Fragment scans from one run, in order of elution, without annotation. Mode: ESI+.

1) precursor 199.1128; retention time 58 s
(83.060, 49) (84.042, 21) (84.080, 32) (86.096, 139) (95.061, 24)
(110.070, 999) (111.074, 61) (120.080, 28) (125.071, 29) (128.949, 39)
(136.086, 21) (152.084, 20) (153.104, 52) (156.074, 34) (166.060, 57)
(178.134, 47) (181.097, 50)

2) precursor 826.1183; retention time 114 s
(159.091, 21) (188.072, 351) (189.073, 50) (205.097, 133) (540.005, 25)
(622.030, 999) (623.033, 111)

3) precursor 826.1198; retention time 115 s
(146.059, 38) (188.070, 395) (189.072, 55) (205.097, 159) (622.028, 999)
(623.036, 135)

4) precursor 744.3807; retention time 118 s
(129.101, 221) (174.097, 183) (215.136, 400) (324.194, 231) (431.200, 158)
(446.205, 507) (458.215, 223) (459.197, 202) (476.215, 166) (583.330, 191)
(622.019, 172) (660.340, 473) (690.340, 999) (691.339, 374) (708.348, 225)
(709.349, 219) (726.358, 248) (744.378, 500)

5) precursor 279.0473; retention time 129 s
(80.047, 101) (84.082, 330) (84.957, 130) (86.094, 254) (88.038, 97)
(100.020, 523) (110.065, 85) (112.020, 496) (120.079, 460) (129.101, 150)
(130.031, 477) (136.074, 156) (153.144, 91) (158.026, 999) (171.075, 156)
(175.085, 119) (200.070, 113) (219.057, 130)

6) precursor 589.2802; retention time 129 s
(157.058, 47) (173.127, 50) (185.054, 98) (187.106, 597) (188.110, 82)
(202.081, 396) (257.124, 107) (259.104, 77) (268.090, 143) (275.137, 60)
(285.117, 999) (286.117, 77) (287.122, 48) (303.130, 362) (304.113, 51)
(356.199, 50) (358.178, 47) (384.183, 140)

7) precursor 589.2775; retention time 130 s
(116.047, 44) (153.066, 62) (171.076, 44) (185.057, 128) (187.108, 545)
(198.090, 54) (202.082, 336) (203.064, 61) (257.124, 56) (259.103, 44)
(267.108, 50) (268.096, 116) (275.135, 91) (285.120, 999) (286.119, 119)
(303.129, 363) (356.186, 44) (384.188, 66)

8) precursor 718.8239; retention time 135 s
(127.087, 193) (129.100, 179) (155.080, 155) (171.077, 212) (187.111, 137)
(189.084, 229) (242.117, 197) (244.131, 369) (414.201, 184) (415.146, 228)
(456.206, 127) (511.241, 143) (654.797, 999) (655.296, 621) (655.791, 338)
(656.299, 191) (716.348, 156) (718.824, 365)

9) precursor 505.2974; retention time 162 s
(84.044, 32) (86.096, 195) (132.100, 40) (136.075, 445) (137.079, 44)
(169.133, 35) (183.149, 63) (213.087, 40) (215.139, 34) (226.118, 80)
(229.154, 999) (230.113, 137) (230.157, 159) (249.159, 102) (250.163, 30)
(325.187, 35) (339.204, 45) (468.245, 38)

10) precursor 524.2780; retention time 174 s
(98.059, 63) (120.081, 50) (126.055, 100) (171.148, 741) (172.155, 85)
(195.112, 54) (199.144, 279) (217.131, 105) (245.125, 115) (376.683, 579)
(377.185, 190) (377.683, 84) (425.210, 999) (425.710, 481) (426.209, 134)
(486.276, 74) (508.241, 245) (509.243, 58)

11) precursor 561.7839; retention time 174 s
(86.094, 83) (120.079, 148) (136.075, 999) (137.077, 103) (171.146, 93)
(217.132, 566) (218.136, 69) (230.112, 144) (235.143, 539) (236.147, 125)
(245.129, 194) (261.121, 65) (263.138, 215) (360.193, 133) (430.717, 185)
(431.217, 127) (502.260, 60) (527.295, 68)

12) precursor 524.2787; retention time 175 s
(86.097, 80) (167.117, 57) (171.147, 893) (172.151, 133) (197.125, 57)
(199.143, 220) (217.134, 114) (229.153, 66) (245.115, 153) (342.183, 60)
(376.684, 482) (377.185, 171) (377.688, 91) (425.209, 999) (425.712, 601)
(426.214, 106) (486.271, 83) (508.240, 227)

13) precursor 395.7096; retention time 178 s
(86.096, 305) (87.099, 303) (110.069, 150) (120.077, 581) (127.082, 164)
(136.074, 999) (155.082, 224) (183.148, 145) (217.132, 567) (229.153, 500)
(233.128, 592) (234.164, 154) (245.127, 291) (252.135, 239) (261.122, 262)
(290.154, 160) (302.147, 249) (358.187, 135)

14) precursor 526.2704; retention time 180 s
(127.085, 100) (155.080, 134) (171.147, 82) (180.099, 92) (216.122, 126)
(217.131, 195) (229.154, 999) (230.157, 121) (245.130, 148) (286.177, 78)
(315.166, 89) (341.151, 188) (343.167, 194) (361.175, 157) (371.160, 225)
(383.231, 99) (389.171, 107) (399.200, 155)

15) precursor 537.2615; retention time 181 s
(86.096, 567) (136.073, 461) (150.092, 220) (216.125, 652) (228.135, 310)
(229.153, 260) (247.119, 239) (262.119, 215) (263.112, 220) (313.154, 999)
(341.144, 246) (343.163, 337) (361.178, 506) (440.184, 225) (495.245, 344)
(495.746, 305) (496.271, 225) (510.759, 329)

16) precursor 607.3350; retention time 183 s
(86.095, 82) (116.069, 102) (120.080, 94) (133.061, 68) (136.076, 239)
(155.078, 48) (183.149, 149) (185.165, 175) (213.085, 183) (213.157, 87)
(230.113, 999) (231.116, 113) (233.126, 68) (245.122, 86) (337.222, 197)
(365.218, 241) (399.201, 89) (594.323, 106)

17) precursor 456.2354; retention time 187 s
(86.096, 43) (118.089, 46) (120.081, 138) (136.075, 999) (137.077, 90)
(169.104, 42) (199.106, 88) (217.133, 105) (219.148, 117) (227.099, 63)
(229.154, 138) (235.145, 457) (292.127, 63) (325.168, 51) (383.232, 69)
(394.211, 41) (405.207, 74) (439.193, 70)

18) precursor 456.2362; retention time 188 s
(98.061, 48) (120.080, 80) (136.075, 999) (137.079, 112) (155.090, 39)
(217.133, 132) (228.105, 44) (229.156, 106) (230.136, 66) (235.143, 230)
(236.142, 85) (245.128, 64) (247.150, 53) (316.170, 71) (325.169, 71)
(383.233, 54) (406.219, 58) (439.192, 63)

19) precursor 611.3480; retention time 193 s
(86.095, 198) (120.078, 62) (148.058, 60) (169.133, 79) (181.097, 65)
(197.128, 100) (209.091, 56) (245.113, 999) (246.117, 112) (247.167, 52)
(296.195, 180) (342.180, 87) (355.161, 57) (395.264, 90) (427.266, 49)
(455.270, 125) (583.323, 194) (584.332, 71)

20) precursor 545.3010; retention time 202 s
(116.070, 289) (136.076, 234) (155.080, 212) (173.127, 999) (201.124, 307)
(211.106, 176) (217.137, 354) (229.151, 454) (233.126, 255) (245.128, 276)
(255.168, 199) (286.178, 446) (300.187, 324) (326.205, 137) (383.228, 650)
(384.229, 266) (399.212, 202) (429.188, 169)

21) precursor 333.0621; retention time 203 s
(96.043, 67) (130.066, 679) (136.075, 103) (143.120, 148) (155.016, 94)
(159.096, 73) (166.037, 77) (169.028, 79) (176.940, 64) (179.921, 153)
(210.109, 71) (213.994, 118) (240.006, 71) (287.917, 94) (291.095, 99)
(294.132, 73) (296.990, 86) (333.060, 999)

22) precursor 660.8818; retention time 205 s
(169.134, 137) (197.124, 145) (199.108, 336) (227.102, 555) (229.119, 84)
(247.127, 82) (296.198, 240) (342.181, 238) (344.182, 999) (345.187, 348)
(367.273, 155) (395.265, 176) (396.267, 110) (454.231, 90) (455.261, 123)
(473.291, 82) (583.325, 394) (584.326, 168)

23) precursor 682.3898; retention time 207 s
(86.094, 205) (110.073, 245) (129.101, 126) (136.074, 138) (173.128, 118)
(263.144, 298) (296.196, 195) (340.146, 125) (340.161, 160) (341.163, 130)
(360.190, 999) (361.191, 131) (395.278, 144) (443.224, 120) (453.250, 133)
(630.327, 144) (653.348, 208) (654.371, 125)

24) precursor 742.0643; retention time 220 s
(86.094, 327) (110.069, 132) (141.100, 233) (169.134, 129) (183.108, 271)
(200.138, 999) (211.144, 154) (228.134, 416) (344.182, 369) (398.252, 123)
(409.243, 118) (633.668, 173) (660.689, 135) (666.017, 471) (666.115, 135)
(666.355, 528) (666.693, 399) (693.304, 127)

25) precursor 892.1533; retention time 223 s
(86.094, 464) (173.130, 187) (242.142, 184) (245.114, 999) (246.112, 374)
(263.140, 174) (380.711, 166) (453.259, 176) (517.601, 179) (545.790, 192)
(584.327, 317) (612.310, 236) (682.398, 239) (701.109, 210) (725.417, 158)
(796.398, 184) (797.432, 166) (827.442, 296)

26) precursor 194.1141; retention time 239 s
(77.040, 54) (89.970, 74) (97.017, 55) (98.057, 74) (100.076, 57)
(107.025, 64) (107.048, 758) (108.048, 144) (118.953, 60) (135.042, 999)
(136.046, 61) (136.928, 40) (146.976, 75) (161.908, 52) (188.924, 57)
(194.117, 58)

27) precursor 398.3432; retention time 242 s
(152.983, 114) (181.867, 76) (212.918, 83) (225.045, 74) (228.132, 101)
(229.926, 107) (258.117, 93) (262.878, 136) (267.143, 74) (280.147, 142)
(298.043, 89) (305.030, 89) (317.847, 87) (332.135, 83) (349.966, 83)
(354.973, 83) (396.320, 118) (398.340, 999)

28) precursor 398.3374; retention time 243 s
(111.004, 114) (115.965, 179) (116.002, 97) (130.044, 206) (188.918, 117)
(190.962, 127) (194.933, 112) (206.922, 99) (236.907, 122) (259.027, 137)
(270.129, 127) (296.926, 117) (298.879, 92) (301.073, 107) (340.041, 104)
(347.116, 112) (395.961, 94) (398.340, 999)

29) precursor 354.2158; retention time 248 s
(105.068, 85) (114.036, 81) (120.081, 102) (159.180, 102) (174.903, 93)
(196.893, 87) (217.156, 83) (224.878, 91) (233.188, 999) (234.199, 299)
(240.964, 71) (242.950, 91) (245.046, 73) (245.158, 89) (251.159, 79)
(301.106, 100) (315.913, 81) (326.901, 106)

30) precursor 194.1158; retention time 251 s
(97.991, 82) (107.049, 368) (111.032, 68) (114.916, 90) (117.033, 72)
(124.110, 64) (125.993, 80) (135.046, 999) (136.045, 60) (137.069, 58)
(145.033, 90) (146.913, 84) (153.065, 58) (154.077, 68) (169.028, 62)
(170.961, 64) (174.044, 64) (194.116, 128)

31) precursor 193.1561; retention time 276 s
(84.960, 74) (91.949, 84) (106.063, 97) (107.048, 655) (108.051, 78)
(114.914, 50) (119.008, 61) (135.044, 999) (136.049, 74) (147.078, 99)
(164.117, 43) (180.883, 108)

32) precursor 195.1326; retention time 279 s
(84.078, 80) (91.981, 78) (101.068, 86) (106.062, 72) (107.047, 728)
(108.050, 74) (128.963, 74) (135.043, 999) (136.046, 93) (142.108, 47)
(143.928, 78) (150.100, 68) (166.980, 56) (169.132, 45) (179.025, 86)

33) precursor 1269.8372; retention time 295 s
(453.257, 145) (454.261, 36) (856.534, 37) (857.539, 30) (861.547, 999)
(862.550, 405) (863.553, 141) (864.556, 34)

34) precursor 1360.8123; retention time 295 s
(855.529, 999) (856.029, 52) (856.532, 544) (857.537, 216) (858.556, 51)
(859.524, 31) (861.543, 23) (873.551, 21) (874.531, 23) (1314.846, 23)

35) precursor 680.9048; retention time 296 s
(337.252, 152) (355.264, 999) (356.265, 319) (357.278, 114) (373.271, 785)
(374.270, 144) (410.259, 100) (410.757, 93) (428.266, 124) (437.280, 131)
(447.246, 141) (465.251, 277) (466.265, 145) (483.257, 129) (605.209, 94)
(623.908, 242) (632.406, 152) (651.383, 102)

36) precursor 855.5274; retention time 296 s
(333.239, 68) (355.260, 230) (373.275, 98) (421.125, 68) (431.282, 185)
(432.284, 86) (447.245, 382) (448.244, 63) (453.260, 238) (465.252, 941)
(467.254, 167) (483.264, 261) (554.619, 63) (640.717, 63) (651.370, 64)
(796.740, 72) (816.060, 83) (855.535, 999)

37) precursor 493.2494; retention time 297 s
(107.088, 60) (155.087, 57) (393.210, 95) (412.230, 102) (415.055, 55)
(429.219, 96) (430.233, 74) (431.277, 170) (447.237, 999) (448.244, 145)
(449.247, 74) (454.256, 92) (456.250, 101) (465.251, 949) (465.395, 57)
(466.254, 302) (467.846, 59) (483.257, 178)

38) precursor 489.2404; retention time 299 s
(80.947, 176) (150.097, 75) (293.227, 77) (295.235, 80) (354.419, 92)
(355.260, 88) (411.223, 88) (429.232, 271) (430.230, 88) (431.270, 382)
(447.247, 423) (448.236, 133) (449.288, 131) (453.259, 318) (454.260, 112)
(456.245, 226) (465.253, 999) (483.266, 105)

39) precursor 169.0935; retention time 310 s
(81.067, 120) (84.960, 999) (85.020, 139) (97.006, 99) (104.056, 110)
(120.978, 144) (121.027, 81) (141.069, 120) (142.986, 92)

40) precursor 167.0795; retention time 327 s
(83.062, 147) (84.959, 999) (91.055, 64) (102.971, 114) (103.051, 147)
(120.080, 291) (123.079, 44) (124.085, 128) (140.945, 66)

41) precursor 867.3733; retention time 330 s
(292.926, 28) (437.195, 62) (453.167, 999) (454.171, 406) (455.163, 124)
(456.169, 26) (464.845, 26) (548.993, 37) (644.028, 21) (674.306, 25)
(695.273, 26) (704.824, 21) (770.853, 23) (842.927, 22) (858.442, 22)

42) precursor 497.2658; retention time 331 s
(83.060, 385) (100.052, 89) (124.989, 189) (126.055, 102) (155.001, 89)
(161.009, 96) (175.013, 105) (251.055, 75) (258.960, 80) (285.799, 84)
(295.092, 91) (336.202, 82) (355.262, 96) (377.783, 91) (379.227, 82)
(437.191, 999) (438.199, 182) (439.198, 80)

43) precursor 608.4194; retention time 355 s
(243.211, 34) (339.268, 73) (357.278, 999) (358.281, 299) (359.286, 41)
(394.763, 33) (403.270, 34) (412.271, 64) (412.776, 35) (413.240, 47)
(421.779, 30) (431.246, 198) (432.251, 47) (449.258, 317) (450.260, 89)
(467.269, 174) (468.270, 56) (608.425, 48)

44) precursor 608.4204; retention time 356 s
(135.117, 25) (149.134, 25) (221.155, 27) (339.268, 73) (357.278, 999)
(358.282, 239) (359.284, 42) (403.264, 28) (403.765, 33) (412.274, 43)
(412.774, 28) (421.275, 28) (431.247, 157) (432.249, 56) (449.258, 208)
(450.262, 68) (467.267, 122) (468.268, 56)

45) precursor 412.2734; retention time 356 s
(95.084, 81) (105.073, 45) (119.084, 38) (149.130, 44) (161.132, 66)
(195.134, 50) (215.180, 72) (217.190, 46) (221.150, 48) (247.169, 122)
(249.185, 38) (261.184, 77) (275.197, 94) (339.270, 91) (357.278, 999)
(358.281, 291) (395.227, 74) (396.234, 56)

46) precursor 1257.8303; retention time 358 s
(473.240, 999) (474.244, 337) (475.238, 369) (476.239, 93) (829.547, 44)
(865.535, 90) (866.549, 24)

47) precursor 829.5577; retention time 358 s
(357.278, 61) (415.281, 80) (416.290, 41) (433.291, 22) (437.191, 342)
(437.262, 999) (437.352, 30) (438.190, 40) (438.266, 230) (439.273, 91)
(449.258, 30) (450.262, 21) (455.273, 48) (467.270, 20) (635.378, 47)
(757.510, 48) (758.522, 30) (829.559, 56)

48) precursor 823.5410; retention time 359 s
(331.142, 48) (340.274, 40) (358.287, 106) (415.301, 55) (417.291, 34)
(431.126, 35) (431.261, 124) (437.273, 128) (449.256, 141) (450.265, 57)
(467.269, 87) (612.793, 38) (627.188, 40) (627.399, 123) (627.915, 47)
(628.898, 78) (740.790, 39) (823.542, 999)

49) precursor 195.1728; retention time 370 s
(84.046, 84) (91.052, 50) (103.957, 68) (105.072, 50) (107.048, 454)
(122.004, 49) (133.020, 80) (135.043, 999) (136.095, 77) (137.052, 57)
(139.106, 47) (148.988, 110) (150.088, 57)

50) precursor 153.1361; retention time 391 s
(83.069, 71) (93.047, 81) (96.080, 263) (108.903, 71) (111.089, 85)
(125.106, 85) (149.068, 83) (153.138, 999)

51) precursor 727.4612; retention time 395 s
(158.965, 34) (162.936, 35) (250.009, 50) (252.877, 138) (254.875, 58)
(264.923, 38) (320.864, 143) (322.861, 55) (343.222, 41) (346.782, 45)
(348.933, 34) (350.835, 34) (388.845, 62) (521.256, 52) (559.125, 34)
(641.332, 41) (725.435, 35) (727.460, 999)

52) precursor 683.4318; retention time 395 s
(90.975, 219) (158.963, 94) (184.886, 56) (242.949, 71) (344.805, 71)
(345.091, 66) (359.028, 104) (372.950, 52) (374.194, 56) (380.922, 89)
(388.843, 61) (415.170, 89) (467.229, 57) (476.967, 78) (492.774, 77)
(625.273, 56) (680.461, 90) (683.432, 999)

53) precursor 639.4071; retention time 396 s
(93.068, 50) (196.085, 36) (200.949, 48) (226.957, 60) (242.843, 50)
(242.938, 67) (243.142, 38) (252.878, 69) (268.968, 38) (301.077, 44)
(301.168, 38) (301.208, 35) (334.975, 44) (371.232, 36) (437.266, 40)
(627.397, 36) (633.842, 38) (639.406, 999)

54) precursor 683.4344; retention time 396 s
(105.071, 54) (128.951, 81) (209.155, 68) (215.083, 57) (226.951, 97)
(228.878, 52) (287.147, 76) (357.349, 76) (375.207, 46) (384.768, 57)
(400.231, 54) (432.972, 48) (462.903, 56) (501.186, 65) (609.242, 60)
(681.263, 56) (681.932, 62) (683.436, 999)

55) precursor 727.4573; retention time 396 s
(128.944, 69) (173.959, 49) (244.115, 65) (252.881, 56) (288.983, 71)
(289.906, 81) (307.153, 65) (319.031, 81) (320.870, 154) (362.919, 44)
(378.935, 56) (385.233, 43) (388.826, 43) (388.850, 53) (493.742, 46)
(723.472, 41) (724.320, 47) (727.462, 999)

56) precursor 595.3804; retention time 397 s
(118.971, 41) (184.894, 59) (186.886, 30) (213.060, 31) (215.127, 29)
(224.879, 27) (252.878, 59) (259.119, 31) (303.156, 30) (320.862, 27)
(347.165, 30) (414.756, 27) (417.200, 28) (437.190, 30) (532.360, 27)
(549.352, 30) (592.430, 52) (595.384, 999)

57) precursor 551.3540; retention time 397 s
(90.976, 32) (120.987, 39) (153.124, 35) (171.059, 46) (184.098, 58)
(200.950, 33) (213.041, 33) (279.280, 26) (323.174, 48) (345.217, 39)
(353.170, 34) (357.155, 39) (389.270, 36) (409.212, 29) (503.321, 33)
(548.363, 42) (548.496, 27) (551.357, 999)

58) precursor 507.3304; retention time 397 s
(127.035, 55) (128.953, 117) (138.944, 57) (140.069, 65) (157.075, 43)
(164.916, 50) (184.885, 102) (186.892, 46) (191.029, 77) (215.104, 91)
(224.025, 36) (232.099, 102) (234.126, 39) (286.945, 58) (296.151, 60)
(329.185, 52) (437.278, 68) (507.328, 999)

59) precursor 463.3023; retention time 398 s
(120.980, 68) (139.099, 66) (140.110, 64) (153.051, 62) (171.049, 59)
(186.084, 146) (239.088, 64) (259.048, 66) (260.169, 66) (280.140, 62)
(357.204, 61) (358.193, 66) (362.188, 71) (377.196, 59) (394.304, 66)
(461.245, 78) (461.330, 75) (463.303, 999)

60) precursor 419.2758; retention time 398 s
(83.060, 65) (87.041, 69) (90.976, 114) (158.970, 45) (185.888, 60)
(229.196, 89) (293.134, 74) (334.169, 69) (361.197, 38) (419.273, 999)

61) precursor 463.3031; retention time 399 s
(111.042, 129) (156.981, 84) (158.965, 185) (184.894, 66) (279.193, 81)
(283.264, 63) (293.170, 72) (299.052, 81) (320.889, 95) (329.878, 75)
(347.792, 70) (361.139, 99) (401.212, 95) (405.295, 86) (413.229, 61)
(423.272, 131) (446.252, 56) (463.301, 999)

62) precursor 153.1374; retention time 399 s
(96.079, 138) (109.074, 84) (110.033, 48) (111.093, 129) (153.137, 999)

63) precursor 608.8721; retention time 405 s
(142.936, 69) (184.886, 169) (200.951, 999) (201.953, 84) (202.958, 111)
(209.082, 73) (226.949, 96) (268.937, 79) (288.107, 73) (319.226, 84)
(320.873, 71) (336.925, 376) (453.172, 82) (456.924, 84) (499.377, 69)
(513.436, 100) (605.427, 132) (606.424, 226)

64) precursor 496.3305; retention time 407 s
(83.055, 109) (90.977, 343) (128.950, 99) (133.084, 123) (158.965, 999)
(162.908, 90) (163.088, 97) (224.970, 80) (226.896, 126) (226.951, 692)
(241.233, 92) (245.845, 123) (269.248, 97) (283.273, 82) (294.944, 135)
(409.155, 90) (470.084, 85) (496.330, 135)

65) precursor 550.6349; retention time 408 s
(90.975, 528) (154.970, 414) (181.090, 457) (225.010, 500) (226.945, 999)
(242.844, 442) (260.088, 471) (263.158, 585) (343.216, 399) (403.313, 485)
(437.277, 642) (454.358, 428) (460.297, 614) (465.234, 500) (479.304, 557)
(547.468, 500) (548.044, 399) (548.406, 742)

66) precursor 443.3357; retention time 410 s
(159.095, 62) (176.065, 45) (184.890, 43) (202.218, 55) (262.870, 109)
(293.187, 47) (325.271, 58) (332.192, 60) (347.082, 42) (400.130, 30)
(401.230, 59) (410.256, 66) (443.333, 999)

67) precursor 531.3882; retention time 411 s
(90.976, 335) (97.099, 55) (128.953, 81) (158.961, 110) (186.881, 48)
(192.927, 55) (200.948, 255) (252.887, 52) (281.000, 72) (283.263, 169)
(284.820, 52) (305.237, 61) (359.145, 48) (472.347, 56) (485.343, 72)
(486.008, 58) (516.620, 82) (531.389, 999)

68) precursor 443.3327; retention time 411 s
(79.053, 54) (90.976, 77) (128.950, 143) (137.057, 91) (147.055, 54)
(167.991, 72) (169.052, 99) (222.908, 62) (262.866, 103) (375.059, 48)
(395.261, 56) (403.198, 64) (406.355, 48) (422.268, 77) (441.307, 89)
(443.336, 999)

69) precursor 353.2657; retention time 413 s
(77.004, 439) (101.042, 666) (109.103, 590) (115.055, 757) (119.050, 681)
(124.089, 439) (131.085, 651) (151.080, 469) (152.152, 605) (158.966, 500)
(230.140, 500) (233.225, 394) (235.083, 560) (253.887, 500) (267.131, 454)
(294.133, 696) (353.266, 999)

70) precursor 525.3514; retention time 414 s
(90.974, 159) (128.957, 240) (184.890, 306) (185.887, 257) (226.953, 196)
(237.110, 216) (252.875, 277) (283.270, 167) (320.866, 510) (322.853, 155)
(353.262, 179) (447.437, 261) (522.600, 493) (523.239, 232) (523.280, 204)
(523.379, 175) (523.599, 212) (525.359, 999)

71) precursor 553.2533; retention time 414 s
(80.944, 37) (148.983, 53) (226.956, 43) (251.040, 36) (260.981, 48)
(269.295, 47) (283.245, 38) (283.290, 46) (296.265, 35) (344.174, 37)
(354.269, 45) (354.832, 35) (420.188, 40) (437.262, 43) (438.257, 53)
(550.629, 740) (551.627, 308) (553.255, 999)

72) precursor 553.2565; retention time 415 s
(80.948, 27) (90.973, 16) (133.104, 15) (158.961, 14) (172.955, 12)
(215.971, 13) (216.926, 14) (283.259, 19) (298.341, 14) (347.744, 17)
(372.938, 12) (419.185, 42) (505.250, 14) (550.557, 30) (550.627, 268)
(551.358, 18) (551.630, 77) (553.255, 999)

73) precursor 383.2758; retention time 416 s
(83.084, 43) (128.953, 56) (151.039, 49) (183.081, 44) (186.886, 58)
(193.158, 67) (209.111, 75) (233.155, 67) (239.140, 56) (270.881, 46)
(293.168, 35) (335.167, 41) (383.277, 999)

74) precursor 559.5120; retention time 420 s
(82.062, 213) (140.069, 201) (158.963, 491) (172.963, 248) (191.181, 290)
(220.050, 254) (226.947, 355) (249.042, 201) (282.284, 319) (329.129, 278)
(348.927, 236) (357.152, 999) (359.135, 236) (447.242, 219) (480.330, 201)
(537.319, 201) (557.406, 313) (557.454, 378)

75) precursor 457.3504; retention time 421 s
(90.977, 56) (128.954, 60) (143.069, 59) (160.906, 50) (184.887, 253)
(185.889, 54) (189.100, 56) (193.081, 51) (225.879, 57) (235.049, 60)
(252.882, 204) (254.996, 51) (329.170, 56) (372.967, 46) (375.234, 47)
(389.166, 57) (395.274, 78) (457.352, 999)

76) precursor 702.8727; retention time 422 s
(90.979, 162) (158.941, 41) (158.965, 240) (185.897, 28) (200.957, 48)
(220.964, 29) (226.955, 999) (227.957, 27) (235.092, 26) (341.037, 28)
(354.976, 35) (362.935, 143) (430.919, 42) (433.948, 33) (436.898, 34)
(472.905, 27) (524.827, 30) (572.396, 27)

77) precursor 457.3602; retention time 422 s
(111.044, 39) (120.992, 31) (158.966, 37) (184.891, 299) (185.891, 44)
(252.882, 112) (254.251, 21) (256.270, 94) (283.255, 43) (303.233, 24)
(315.193, 36) (432.756, 35) (437.256, 53) (451.859, 26) (455.223, 23)
(455.314, 64) (457.356, 999)

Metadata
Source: Cutibacterium acnes
Instrument: maXis
Preparation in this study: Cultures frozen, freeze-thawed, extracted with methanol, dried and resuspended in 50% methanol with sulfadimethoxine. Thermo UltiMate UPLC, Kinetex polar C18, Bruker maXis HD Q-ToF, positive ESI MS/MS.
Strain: Propionibacterium acnes HL053PA2
Method: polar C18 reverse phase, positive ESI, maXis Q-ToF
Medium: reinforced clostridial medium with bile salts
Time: 72 h anaerobic incubation
Material: bacterial culture
Extract: methanol
Project: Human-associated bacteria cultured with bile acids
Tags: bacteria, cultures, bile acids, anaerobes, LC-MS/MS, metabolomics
